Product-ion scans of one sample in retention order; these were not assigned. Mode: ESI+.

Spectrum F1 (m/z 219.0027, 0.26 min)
mz | abundance
:--- | :---
80.938 | 0.135
82.935 | 1.000
85.019 | 0.199
90.966 | 0.853
104.095 | 0.248
126.093 | 0.128
144.084 | 0.196
150.915 | 0.089
150.960 | 0.263
159.032 | 0.220
160.016 | 0.572
161.964 | 0.122
162.006 | 0.098
162.034 | 0.554
163.037 | 0.190
176.026 | 0.104
178.954 | 0.122
203.027 | 0.266

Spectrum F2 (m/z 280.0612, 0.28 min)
mz | abundance
:--- | :---
82.937 | 0.043
86.086 | 0.140
96.911 | 0.116
98.908 | 0.070
104.095 | 0.323
105.099 | 0.051
119.991 | 0.042
150.061 | 0.034
162.032 | 0.231
163.036 | 0.047
164.011 | 0.127
166.066 | 0.130
180.045 | 0.037
220.994 | 0.858
222.835 | 0.046
234.000 | 0.038
234.956 | 0.039
280.063 | 1.000

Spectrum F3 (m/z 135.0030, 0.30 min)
mz | abundance
:--- | :---
77.879 | 0.047
88.076 | 0.035
91.054 | 0.076
112.028 | 0.045
119.020 | 0.053
119.048 | 0.035
135.003 | 1.000

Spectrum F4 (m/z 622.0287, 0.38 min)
mz | abundance
:--- | :---
135.006 | 0.032
203.051 | 0.074
225.928 | 0.034
227.928 | 0.040
229.923 | 0.033
245.937 | 0.049
247.929 | 0.028
252.923 | 0.020
287.946 | 0.033
289.944 | 0.034
290.927 | 0.030
331.949 | 0.031
393.966 | 0.029
415.971 | 0.021
475.993 | 0.033
540.007 | 0.137
558.003 | 0.027
622.028 | 1.000

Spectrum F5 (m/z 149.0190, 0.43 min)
mz | abundance
:--- | :---
80.940 | 0.099
80.952 | 0.173
84.044 | 0.247
86.060 | 0.196
90.902 | 0.115
93.072 | 0.179
102.051 | 0.279
104.053 | 0.256
110.060 | 0.135
128.024 | 0.147
130.043 | 0.234
131.050 | 0.240
133.032 | 0.253
133.087 | 0.128
149.018 | 1.000

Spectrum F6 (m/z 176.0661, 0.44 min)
mz | abundance
:--- | :---
84.959 | 0.049
101.027 | 0.075
113.071 | 0.165
114.101 | 0.089
116.071 | 0.108
128.988 | 0.141
130.096 | 0.054
138.991 | 0.056
147.024 | 0.054
159.011 | 0.056
159.075 | 0.183
160.079 | 0.059
165.013 | 0.056
176.067 | 1.000

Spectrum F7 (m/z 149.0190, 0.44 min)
mz | abundance
:--- | :---
82.945 | 0.061
84.044 | 0.200
84.959 | 0.059
85.048 | 0.084
89.941 | 0.055
102.056 | 0.073
102.073 | 0.067
104.049 | 0.059
104.994 | 0.098
107.048 | 0.171
119.050 | 0.071
129.961 | 0.041
130.050 | 0.137
131.048 | 0.080
134.037 | 0.118
149.019 | 1.000

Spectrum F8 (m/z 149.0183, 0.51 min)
mz | abundance
:--- | :---
80.948 | 0.096
84.041 | 0.085
89.941 | 0.107
102.052 | 0.119
102.089 | 0.107
102.966 | 0.130
104.055 | 0.130
105.030 | 0.041
129.932 | 0.126
131.049 | 0.344
132.050 | 0.178
149.020 | 1.000

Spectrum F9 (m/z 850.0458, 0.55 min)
mz | abundance
:--- | :---
164.925 | 0.103
175.992 | 0.167
176.070 | 0.282
203.056 | 0.210
212.912 | 0.172
226.026 | 0.097
319.938 | 0.164
340.930 | 0.151
359.945 | 0.141
411.932 | 0.120
500.995 | 0.138
543.136 | 0.156
635.981 | 0.285
645.337 | 0.144
675.991 | 0.159
808.004 | 1.000
808.957 | 0.097
809.015 | 0.203

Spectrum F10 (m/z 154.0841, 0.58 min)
mz | abundance
:--- | :---
109.101 | 0.229
112.029 | 0.211
125.957 | 0.132
126.059 | 0.229
137.095 | 0.229
154.082 | 1.000

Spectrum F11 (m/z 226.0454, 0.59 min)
mz | abundance
:--- | :---
85.063 | 0.103
86.097 | 0.085
93.068 | 0.114
97.971 | 0.082
120.089 | 0.091
122.066 | 0.129
123.083 | 0.094
125.980 | 0.170
132.101 | 0.097
139.966 | 0.111
152.982 | 0.111
164.968 | 0.164
166.087 | 0.138
191.135 | 0.094
204.000 | 0.082
207.139 | 0.120
209.147 | 0.091
226.045 | 1.000

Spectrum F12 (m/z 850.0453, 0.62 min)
mz | abundance
:--- | :---
149.016 | 0.070
203.053 | 0.133
226.046 | 0.080
227.081 | 0.105
231.067 | 0.078
246.924 | 0.104
248.919 | 0.070
249.060 | 0.219
374.762 | 0.080
398.086 | 0.090
463.960 | 0.068
603.984 | 0.070
644.031 | 0.102
645.067 | 0.072
675.991 | 0.105
808.004 | 1.000
809.001 | 0.109
850.047 | 0.268

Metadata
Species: Homo sapiens
Mass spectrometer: maXis 4G
Preparation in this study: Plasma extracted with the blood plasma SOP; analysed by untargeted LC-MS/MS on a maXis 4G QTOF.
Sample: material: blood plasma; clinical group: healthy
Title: Nobel twin study blood plasma
Tags: blood, serum, twins, NAFLD, Cirrhosis
Repository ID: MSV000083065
